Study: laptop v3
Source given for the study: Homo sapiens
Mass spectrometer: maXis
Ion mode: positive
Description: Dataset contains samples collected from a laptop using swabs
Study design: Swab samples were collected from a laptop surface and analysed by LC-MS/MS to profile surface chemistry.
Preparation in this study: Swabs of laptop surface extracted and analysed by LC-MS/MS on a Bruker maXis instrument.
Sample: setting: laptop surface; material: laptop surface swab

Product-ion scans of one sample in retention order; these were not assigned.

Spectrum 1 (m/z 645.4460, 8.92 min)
158.9636   39
173.1304   40
226.9539   39
233.0759   100
287.1543   66
321.1906   42
361.1935   47
389.2271   73
391.2407   55
504.9512   42
555.2907   42
611.9260   42
642.4539   40
643.4623   86

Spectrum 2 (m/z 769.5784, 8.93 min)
158.9698   15
226.9529   11
265.9674   13
294.9369   12
362.9203   16
485.2900   19
487.3252   19
501.2845   11
599.4175   10
698.4731   12
699.0004   15
766.5897   14
767.5602   26
769.5737   100

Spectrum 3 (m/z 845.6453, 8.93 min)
200.9512   15
226.9513   16
265.9609   14
587.3618   14
588.3398   14
615.4365   13
815.5416   19
841.5772   19
841.6747   15
842.5933   26
843.5929   68
843.6487   70
844.0930   80
845.6342   100

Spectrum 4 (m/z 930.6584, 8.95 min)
173.1519   17
226.9505   62
365.1663   17
485.2934   21
533.4323   24
586.4623   20
795.5900   18
860.6249   26
923.0309   17
926.6901   26
927.0770   23
927.6682   35
928.7006   54
930.6569   100

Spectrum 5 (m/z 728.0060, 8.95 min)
262.2578   60
365.1386   23
685.4371   40
686.4321   21
698.4866   38
698.9819   36
708.5772   20
724.5742   31
724.8440   21
725.1898   29
725.5250   52
725.5587   35
726.4996   73
728.0149   100

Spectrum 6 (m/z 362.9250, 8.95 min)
100.0327   36
105.0075   36
105.0462   36
158.9638   98
163.0745   38
226.9500   100
243.1006   53
263.1190   35
275.8722   42
303.1523   63
305.2055   39
328.6760   37
348.2313   35
361.1556   33

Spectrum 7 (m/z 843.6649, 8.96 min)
158.9621   62
226.9511   82
318.1626   51
351.0907   50
367.1999   50
427.2019   50
569.4393   52
587.3635   66
629.4914   72
659.4952   67
787.8741   51
825.5527   54
840.4920   51
841.6201   100

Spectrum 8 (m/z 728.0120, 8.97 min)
262.2583   13
686.1347   12
698.4871   28
698.9886   10
705.8309   11
724.5217   13
724.5726   11
724.8411   27
725.1683   18
725.5111   32
725.5624   11
725.8403   12
726.5015   42
728.0112   100

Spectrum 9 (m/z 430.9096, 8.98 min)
73.0786   11
78.9055   11
107.0839   12
129.9797   10
158.9618   36
189.0545   13
208.9711   11
226.9528   100
236.9941   11
298.1047   12
312.2807   13
365.1263   12
371.1658   11
428.3781   11

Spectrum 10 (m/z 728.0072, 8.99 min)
262.2468   5
657.4363   6
685.4356   8
686.4414   5
698.4730   6
706.1502   5
724.5508   4
724.7281   5
724.8288   8
725.1611   5
725.5042   7
725.5724   6
726.4992   30
728.0060   100

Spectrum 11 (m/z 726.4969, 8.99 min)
262.2506   12
287.2449   13
685.4378   25
686.4313   13
687.4445   19
690.9558   13
719.5575   13
723.5603   22
724.2806   12
724.5020   13
724.5529   21
724.8224   19
724.9926   14
726.4984   100

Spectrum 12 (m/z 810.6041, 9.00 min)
158.9641   28
196.0760   24
226.9495   53
236.9868   23
265.9607   49
359.8617   19
487.2744   27
557.3613   24
727.5156   30
744.5044   20
806.5370   19
807.5512   20
807.8807   20
810.6129   100

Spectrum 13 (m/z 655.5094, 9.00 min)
226.9490   17
249.1119   30
270.1310   12
345.1987   17
355.2168   14
375.2060   13
400.2169   16
401.2219   15
585.4410   11
652.5174   15
653.3475   14
653.4528   14
653.9428   19
655.5099   100

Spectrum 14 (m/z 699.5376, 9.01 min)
158.9646   23
226.9485   26
288.1850   5
311.2884   10
352.2325   5
417.2205   12
417.2700   6
443.2903   8
471.3311   5
472.3634   5
696.4515   5
696.4986   8
697.5035   8
699.5350   100

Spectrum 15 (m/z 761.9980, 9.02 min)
226.9516   14
321.2425   9
352.8947   10
515.9015   10
701.1437   8
726.9943   12
727.5043   100
728.0004   72
728.5033   44
728.9987   9
729.5063   10
758.5726   22
759.0383   11
759.5500   37

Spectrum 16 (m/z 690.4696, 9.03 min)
205.0726   23
265.9606   27
352.8948   16
419.3557   20
517.4293   20
640.0914   17
667.4526   30
686.8130   18
687.1455   27
687.4567   38
687.5062   53
688.4658   26
688.4819   30
690.4661   100

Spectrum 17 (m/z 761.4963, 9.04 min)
226.9474   13
265.9650   7
727.5012   100
727.9309   7
728.0046   52
728.5084   38
729.0118   13
729.5051   7
757.5715   16
758.0018   10
758.5094   7
758.5610   15
759.0574   6
759.5451   12

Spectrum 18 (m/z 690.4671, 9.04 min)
161.1367   23
216.9145   26
226.9547   60
361.2648   23
375.0661   25
654.4453   30
666.7877   34
667.1193   38
686.4778   29
686.8069   32
687.4933   68
688.4707   63
688.5315   89
690.4700   100

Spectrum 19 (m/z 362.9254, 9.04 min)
129.9902   32
149.0273   40
158.9622   63
184.8971   39
226.9501   82
232.0837   40
243.0977   65
249.1478   39
285.7334   36
300.9353   31
305.1793   40
348.3182   44
361.1149   31
361.2285   100

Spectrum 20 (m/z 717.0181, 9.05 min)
214.1537   64
226.9511   46
231.1958   40
362.9196   34
573.7241   30
688.9411   31
712.9781   34
713.4852   92
713.5299   46
713.5466   59
714.5289   65
714.8812   37
715.0203   47
715.5097   100

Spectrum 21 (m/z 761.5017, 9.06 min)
226.9550   5
352.9067   5
501.3166   5
726.8643   5
727.0007   4
727.5095   100
727.5950   6
728.0071   69
728.5071   52
729.0104   18
729.5097   11
757.5836   15
758.5649   11
759.5553   20

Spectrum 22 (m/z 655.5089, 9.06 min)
154.0902   5
161.0994   5
224.0963   5
273.0778   5
352.8398   5
399.2487   5
403.2445   6
586.4127   5
617.4484   4
652.4982   6
652.7802   5
653.4465   10
653.5237   12
655.5101   100

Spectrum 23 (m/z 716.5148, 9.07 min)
158.9612   28
173.1499   46
185.1375   36
226.9503   34
397.2722   24
429.2746   24
487.3196   35
712.9883   65
713.4776   53
713.5563   100
714.5146   62
714.5544   75
715.0146   75
716.5068   37

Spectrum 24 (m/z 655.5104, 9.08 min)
158.1322   5
221.1113   5
249.1098   4
265.9641   4
286.1812   4
348.1408   5
365.1308   6
401.2399   6
542.9747   5
588.3829   5
652.4438   4
652.5251   6
652.7858   6
655.5084   100

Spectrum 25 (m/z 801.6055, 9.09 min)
158.9619   13
226.9485   12
249.1451   7
294.9499   5
543.4753   5
544.3472   5
567.7395   5
728.0009   6
728.5130   5
779.8574   4
798.5721   6
799.6215   50
799.7969   5
801.6042   100

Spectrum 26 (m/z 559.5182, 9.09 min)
177.0508   17
205.1817   13
256.8434   14
287.2620   17
304.1144   15
321.1833   14
339.1905   14
357.2114   18
390.1775   17
415.2574   19
425.9270   15
449.9863   14
556.3665   15
559.5143   100

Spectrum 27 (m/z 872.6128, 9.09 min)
226.9496   45
265.9572   19
277.1706   11
350.1584   10
430.9144   28
469.9354   14
559.5198   15
560.4981   11
858.7463   12
869.6075   31
869.6426   29
870.6555   40
870.9744   12
872.6167   100

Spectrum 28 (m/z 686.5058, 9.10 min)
158.9535   17
226.9542   21
377.2420   17
401.2279   100
402.2286   18
485.3478   15
575.3600   15
619.4824   18
619.5242   15
667.7789   17
683.5133   33
683.9573   24
684.4803   24
684.9662   18

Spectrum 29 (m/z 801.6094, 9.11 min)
226.9512   9
543.3450   7
545.3644   7
549.3663   5
719.4698   5
719.5071   5
727.5118   7
771.9777   4
783.5515   6
797.6057   5
798.5970   5
799.6244   12
800.0131   6
801.6043   100

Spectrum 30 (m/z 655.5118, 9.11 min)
125.0932   9
129.9864   14
158.9643   15
213.0060   9
221.0765   9
313.1772   11
345.1850   10
375.2451   10
403.2524   13
620.9130   9
624.4659   10
653.0889   10
653.5030   17
655.5077   100

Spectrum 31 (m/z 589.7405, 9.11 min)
261.1533   16
333.2047   18
363.2170   17
471.4080   17
504.0146   17
553.3305   15
586.4617   19
586.5002   22
586.9651   18
587.4089   19
587.4806   31
587.4955   25
587.5465   40
589.7385   100

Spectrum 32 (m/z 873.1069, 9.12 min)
129.9864   14
226.9486   22
265.9589   12
362.9232   21
364.9358   11
365.1351   12
401.9395   12
430.9182   22
534.3981   11
869.6293   13
869.6913   14
870.1006   12
870.6563   31
873.1141   100

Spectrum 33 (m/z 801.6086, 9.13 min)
155.0637   5
226.9540   18
485.2953   6
515.3292   8
517.3690   7
545.3631   9
546.3593   6
728.0177   7
757.7410   5
783.2078   5
797.6209   8
798.6083   6
799.6263   17
801.6072   100

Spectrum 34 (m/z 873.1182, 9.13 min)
158.9671   19
226.9505   18
265.9611   17
362.9302   14
401.9447   12
430.9212   21
537.9000   12
566.8784   22
673.8980   12
868.6307   11
869.6072   18
869.6345   21
870.6155   15
873.1155   100

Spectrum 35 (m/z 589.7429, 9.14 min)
158.9795   17
193.1781   13
226.9489   22
250.1643   14
265.9623   14
334.2043   13
365.1283   13
373.9488   13
587.3492   13
587.4620   24
587.5375   20
587.9276   13
588.1302   18
589.7408   100

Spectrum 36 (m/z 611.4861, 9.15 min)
199.0982   6
226.9465   6
244.2609   7
297.1848   5
331.1965   7
375.7728   5
589.4052   11
589.7309   5
590.0641   10
608.1601   6
609.4036   12
609.4690   6
609.7539   8
611.4870   100

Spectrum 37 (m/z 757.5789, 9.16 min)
140.9476   6
226.9559   11
265.1578   6
303.1761   6
433.7902   6
706.1279   6
727.5074   100
727.7712   6
728.0068   52
728.5063   41
743.7313   7
755.5710   11
756.0121   8
757.5776   57

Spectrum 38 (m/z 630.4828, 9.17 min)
191.0336   20
226.9507   67
313.2720   16
317.1699   45
362.9221   24
559.3735   49
559.4373   16
560.3813   39
626.9295   18
627.3658   15
628.0969   100
628.4352   55
628.7632   55
628.9570   20

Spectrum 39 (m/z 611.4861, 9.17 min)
50.9981   10
110.8555   8
165.0944   9
472.3587   8
545.4726   9
589.4009   10
589.7462   11
589.9346   9
590.4032   10
590.7849   8
608.4518   10
609.4654   11
609.7418   10
611.4872   100

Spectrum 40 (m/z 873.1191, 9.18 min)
185.1353   6
216.9099   6
226.9514   18
263.0544   6
401.9375   9
430.9094   8
488.8660   6
537.9041   6
869.6705   14
870.1622   6
870.6197   11
870.6605   30
870.6693   10
873.1119   100

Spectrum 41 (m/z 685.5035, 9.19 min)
215.0688   7
226.9515   13
361.2317   10
401.2321   58
403.2391   10
590.4032   8
681.5316   12
681.9584   8
682.5317   41
683.4438   12
683.4962   13
683.5080   28
683.5388   20
685.5068   100

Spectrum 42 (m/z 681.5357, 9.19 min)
179.0654   13
185.1324   12
259.1706   12
267.2574   13
365.1392   26
366.1367   12
401.2300   100
402.2351   38
640.9522   12
678.5138   23
678.5580   13
679.4810   22
679.5557   22
681.5270   79

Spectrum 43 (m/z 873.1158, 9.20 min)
158.9649   7
226.9505   15
267.0157   6
333.9559   8
362.9216   6
400.7791   6
430.9050   8
459.2202   8
469.9205   12
537.8911   8
869.6166   8
869.6606   22
870.6512   13
873.1121   100

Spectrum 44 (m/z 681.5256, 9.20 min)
139.0743   14
179.0673   14
304.9749   15
365.1279   53
366.1266   19
401.2253   76
666.6660   15
677.9605   15
678.5864   13
679.4598   17
679.4745   14
679.4956   28
679.5437   45
681.5229   100

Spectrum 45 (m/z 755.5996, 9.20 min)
158.9676   19
201.1681   11
262.1703   12
469.2943   14
501.3779   12
689.5363   11
727.5146   25
728.0161   16
728.7190   12
751.6460   12
753.0154   15
753.5107   19
753.5737   20
755.5964   100

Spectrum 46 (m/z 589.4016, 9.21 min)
76.0106   12
216.9324   16
262.1543   11
332.2242   11
337.1061   12
365.1491   11
552.4028   14
554.3815   10
585.3896   12
587.3557   11
587.4089   26
587.4445   13
587.5388   18
589.4014   100

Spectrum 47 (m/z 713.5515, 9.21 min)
107.0855   12
185.0721   11
226.9526   18
254.0465   12
255.2332   12
313.2007   14
341.2150   14
401.2278   20
403.2289   11
439.2897   11
631.9847   11
710.5428   14
711.5397   25
713.5516   100

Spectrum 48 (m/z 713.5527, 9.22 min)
129.0693   9
129.9889   17
139.0765   7
211.0911   8
226.9506   10
267.9717   8
313.1935   8
314.1832   8
401.2238   8
417.2154   12
443.3057   10
710.9786   11
711.5703   19
713.5523   100

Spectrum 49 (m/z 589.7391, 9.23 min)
93.9521   11
316.9066   10
347.2283   10
365.1471   11
407.8360   11
521.4102   32
522.4046   12
550.3247   10
554.1565   12
584.2223   11
586.3337   10
587.4771   15
587.5250   16
589.7346   100

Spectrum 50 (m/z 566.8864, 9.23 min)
90.9731   25
158.9644   29
158.9884   27
184.8827   33
226.9514   100
227.9553   48
234.9890   29
253.9069   30
271.1516   35
310.3075   27
490.0791   27
499.3698   27
499.4071   30
501.3866   28

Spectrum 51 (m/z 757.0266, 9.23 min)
365.1371   19
608.9233   19
719.4898   24
727.5017   78
728.0123   52
739.0292   19
753.5782   46
753.9034   19
754.4713   32
754.5324   25
754.6162   34
755.0004   20
755.5179   98
757.0248   100

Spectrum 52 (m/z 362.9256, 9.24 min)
121.0579   17
158.9648   100
177.7976   17
180.9749   17
226.9538   32
227.9544   20
243.0952   32
243.1208   23
251.1136   17
306.2122   17
319.2366   18
360.2655   24
361.2362   30
361.2707   21

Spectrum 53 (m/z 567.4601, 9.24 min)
55.9185   10
138.0544   6
158.9664   24
226.9530   21
239.0252   8
241.0493   7
322.7870   7
335.1792   8
363.1721   7
499.3791   13
500.3837   11
529.8564   7
565.4543   7
567.4604   100

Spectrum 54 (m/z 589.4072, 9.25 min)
70.9089   8
226.9458   15
261.1467   17
303.1941   14
365.1416   9
457.3496   11
521.4127   12
525.3632   8
530.9097   8
586.0824   8
586.4031   11
587.4735   20
587.5513   10
589.4081   100

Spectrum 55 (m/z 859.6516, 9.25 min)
226.9537   30
283.0258   13
499.3627   15
528.4247   13
601.3691   12
705.8391   13
718.5082   13
834.9042   13
855.6268   13
855.6631   21
857.4166   19
857.6660   51
858.0805   14
859.6402   100

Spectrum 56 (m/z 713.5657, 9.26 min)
129.9881   20
345.1584   21
401.2546   22
403.2405   24
404.2561   17
429.2717   17
431.2746   27
573.9158   17
680.9832   16
695.4803   20
711.1479   31
711.5012   25
711.5532   69
713.5564   100

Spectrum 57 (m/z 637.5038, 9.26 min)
85.9966   13
158.9632   28
160.9662   12
169.1254   15
197.9656   11
226.9513   34
250.2335   12
283.2600   15
463.7465   12
466.3065   12
499.3731   31
602.4961   14
635.4973   17
637.5023   100

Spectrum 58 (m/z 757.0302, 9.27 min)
244.9796   5
365.1387   7
688.2143   5
727.5079   6
737.1416   5
753.0146   7
753.5408   10
754.0107   7
754.5323   10
754.5789   5
754.8635   5
755.0041   6
755.5219   65
757.0283   100

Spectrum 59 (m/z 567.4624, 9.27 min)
158.9621   20
185.1594   12
226.9511   58
239.0403   12
291.8955   11
298.3450   12
316.1544   10
489.7819   11
498.0282   10
500.3880   11
533.3218   13
565.3669   25
565.4282   10
567.4586   100

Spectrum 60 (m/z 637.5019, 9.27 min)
158.9669   25
226.9493   74
367.1501   20
429.3210   16
499.3702   39
500.3785   20
552.8397   15
575.4718   15
606.7885   16
635.3980   20
635.4958   29
635.5117   40
635.9342   19
637.5024   100

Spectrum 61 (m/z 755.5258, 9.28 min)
158.9638   27
226.9552   56
265.9539   26
362.9272   35
685.5045   28
713.5034   29
733.4749   25
741.8082   25
742.5070   28
752.0181   36
753.1108   26
753.5672   72
753.8237   25
755.5321   100

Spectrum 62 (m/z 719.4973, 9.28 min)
158.9656   13
209.1234   14
226.9502   43
265.9644   21
430.9128   25
437.2890   19
650.4921   14
685.5016   16
698.5295   15
715.5240   26
715.5410   19
716.5843   16
717.5111   45
719.4940   100

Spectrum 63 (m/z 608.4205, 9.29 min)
158.9676   14
184.8846   16
226.9532   15
265.9641   19
347.2292   15
381.2816   14
499.3505   13
573.4039   15
589.7291   15
604.5311   14
605.3893   16
605.4642   16
606.4471   16
608.4191   100

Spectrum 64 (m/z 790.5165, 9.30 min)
129.9873   19
226.9489   32
259.1146   17
265.9637   20
362.9286   18
756.5309   100
757.0312   35
757.5308   50
758.5378   19
759.0215   17
787.5766   53
788.0807   19
788.5482   33
788.5878   37

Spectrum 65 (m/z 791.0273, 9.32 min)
129.9891   13
226.9490   34
430.9160   22
499.3720   14
739.5435   13
755.5014   29
756.5298   69
757.0248   100
757.5290   39
758.0339   14
758.5344   22
787.5577   21
788.5682   30
789.0610   15

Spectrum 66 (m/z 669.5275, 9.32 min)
168.1044   21
197.9854   21
226.9516   53
266.1749   21
285.2065   20
311.2963   27
343.2103   20
361.2120   26
401.9385   21
666.7906   40
667.1244   62
667.4692   76
667.8081   31
669.5211   100

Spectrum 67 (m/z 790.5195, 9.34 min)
226.9489   14
265.9651   7
756.5318   100
756.6077   15
757.0265   91
757.5318   46
758.0283   12
758.5299   13
767.5263   6
786.5775   10
787.5527   10
787.5877   18
788.6008   8
788.9941   6

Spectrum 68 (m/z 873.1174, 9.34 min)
226.9515   24
265.9640   11
362.9265   16
430.9231   7
469.9250   11
566.8989   9
605.9020   7
829.0508   5
869.6133   11
869.6573   9
870.4650   6
870.6190   6
870.6644   9
873.1147   100

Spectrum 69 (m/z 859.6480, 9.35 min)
129.9859   14
226.9551   14
265.9651   22
343.2351   11
437.1675   14
449.2733   11
599.4229   10
603.4225   12
604.4158   12
792.6111   26
793.6044   10
856.6404   10
857.6776   21
859.6453   100

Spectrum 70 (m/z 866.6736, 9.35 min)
226.9514   39
256.9616   18
265.9639   25
301.7233   19
387.0968   14
430.9168   31
795.6194   15
830.0932   15
844.5184   16
862.6552   17
863.5498   15
863.6256   22
864.6115   16
866.6641   100

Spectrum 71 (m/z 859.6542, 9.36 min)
177.0412   5
226.9530   12
265.9604   5
420.8862   5
430.9150   6
464.9036   5
699.9243   5
792.6011   47
793.6030   19
808.5700   5
855.5897   8
856.6451   6
857.6685   21
859.6506   100

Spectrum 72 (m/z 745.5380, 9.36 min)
173.1555   35
226.9319   21
226.9624   29
244.1786   21
255.1490   21
265.9668   45
335.0411   21
430.2617   21
710.4739   21
741.5347   22
741.9872   29
742.0017   23
742.5305   35
743.5582   100

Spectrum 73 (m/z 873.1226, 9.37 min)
226.9521   17
265.9658   8
362.9277   15
365.1363   7
430.9147   12
498.8973   10
537.9163   8
566.8932   10
868.5804   6
869.6328   10
870.6200   15
870.6332   8
870.6617   9
873.1186   100

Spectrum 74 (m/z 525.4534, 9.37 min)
184.8892   18
210.0219   13
216.9220   19
240.0594   14
246.9698   17
267.1537   13
306.2423   17
321.1316   14
415.2125   12
519.2950   12
522.5907   15
523.4308   29
523.6498   13
525.4532   100

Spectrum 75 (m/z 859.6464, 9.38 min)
226.9538   11
548.4497   9
603.3964   9
671.3915   9
756.5704   10
792.5070   9
792.6015   25
793.6097   29
794.5875   16
855.5197   10
855.6609   9
857.6749   30
857.7887   9
859.6497   100

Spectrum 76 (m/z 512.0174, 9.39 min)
90.9736   10
119.0824   10
158.9657   15
226.9559   19
248.1180   10
250.1613   10
267.1505   9
305.1715   9
455.3150   10
472.9343   11
475.2940   9
479.0166   12
509.3332   10
512.0142   100

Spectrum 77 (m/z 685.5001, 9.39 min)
298.7681   11
399.2223   16
401.2307   100
402.2317   42
403.2472   13
428.7862   12
429.2681   17
515.8477   11
545.3758   11
633.2686   11
667.4350   13
682.5707   12
683.5472   45
685.4986   45

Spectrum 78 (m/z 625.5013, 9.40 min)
218.9180   14
238.1745   12
265.1877   12
317.1718   21
318.1665   24
323.1266   15
340.3521   21
554.3846   13
564.3786   14
571.4156   16
623.4573   18
623.5532   14
623.5986   19
625.5035   100

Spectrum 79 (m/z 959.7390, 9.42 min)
158.9632   26
180.9330   19
198.9315   19
226.9522   33
265.9560   20
275.1626   25
402.9376   19
645.4005   22
835.5129   19
855.6470   20
955.7287   32
957.7380   44
958.1826   24
959.7249   100

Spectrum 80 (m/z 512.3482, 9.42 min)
151.9702   16
158.9631   16
226.9728   12
266.9585   12
277.0990   12
309.1718   11
310.0010   12
362.0549   11
391.1972   11
443.0509   16
445.4571   15
470.3600   14
510.1280   12
512.3499   100

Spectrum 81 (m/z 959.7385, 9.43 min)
158.9648   10
197.9748   10
226.9498   36
401.9357   9
445.2924   9
495.1919   9
673.8809   11
762.5422   9
872.6138   11
955.6896   9
956.7045   16
957.6801   10
957.7270   9
959.7385   100

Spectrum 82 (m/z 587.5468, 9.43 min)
143.0447   20
153.0554   25
189.0461   32
226.9471   20
232.2181   21
257.2554   21
265.9551   27
317.1734   25
334.2036   21
380.9751   22
383.1638   21
585.4496   28
585.5141   22
587.5484   100

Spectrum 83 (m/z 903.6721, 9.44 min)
158.9649   21
226.9507   100
266.9971   11
362.9200   15
430.9137   30
561.3250   12
748.0166   11
822.6005   11
872.6107   29
873.1157   30
873.6070   29
900.6915   14
901.6630   29
903.6752   88

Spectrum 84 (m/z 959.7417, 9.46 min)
129.9847   14
158.9637   12
202.0859   8
226.9516   23
265.9655   14
387.2076   8
498.9102   10
679.4865   8
800.0166   9
872.6518   8
939.3261   10
954.7041   8
957.7388   15
959.7361   100

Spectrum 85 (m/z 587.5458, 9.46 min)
124.9350   35
158.8332   35
158.9611   43
181.9823   41
282.2690   39
287.1846   50
316.1641   37
333.2032   51
334.2137   36
429.2578   39
584.7278   41
585.4039   42
585.5119   48
587.5479   100

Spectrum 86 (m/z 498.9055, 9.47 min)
90.9770   10
158.9647   79
159.9705   11
180.9831   10
187.0060   9
197.9827   9
226.9528   100
227.9542   19
240.2709   9
245.1501   10
294.9420   9
362.9268   18
377.0143   10
457.3391   10

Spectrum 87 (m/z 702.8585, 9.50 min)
158.9624   22
220.2447   6
226.9510   100
227.9493   8
294.9388   9
362.9245   28
365.1400   13
430.9120   30
431.9220   7
498.8916   9
498.9502   6
566.8634   7
699.5231   8
700.5333   8

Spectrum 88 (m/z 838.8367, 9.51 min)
158.9620   56
226.9499   100
265.9597   16
294.9340   11
362.9268   19
430.9112   26
473.2335   8
642.5938   9
757.5256   12
800.3273   8
802.5847   11
814.6743   9
835.5635   13
836.6068   9

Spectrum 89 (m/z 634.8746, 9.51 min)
90.9726   18
129.9853   13
158.9619   38
221.9656   11
226.9517   100
234.0806   12
281.1361   12
283.2506   14
291.1122   13
356.8714   13
365.1684   13
565.4449   13
599.9402   12
631.4670   13

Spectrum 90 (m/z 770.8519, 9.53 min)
90.9715   11
129.9895   12
158.9652   36
159.9702   8
226.9519   100
227.9538   10
265.9577   9
294.9424   20
362.9237   11
430.9198   19
487.3093   9
719.8026   9
748.0069   9
768.5497   19

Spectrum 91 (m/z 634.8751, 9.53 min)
90.9738   19
145.8979   10
158.9181   11
158.9645   76
182.1940   11
185.8138   11
226.9495   100
303.1610   11
339.1790   10
362.9336   20
366.1164   10
508.3608   10
598.8906   10
631.4336   10
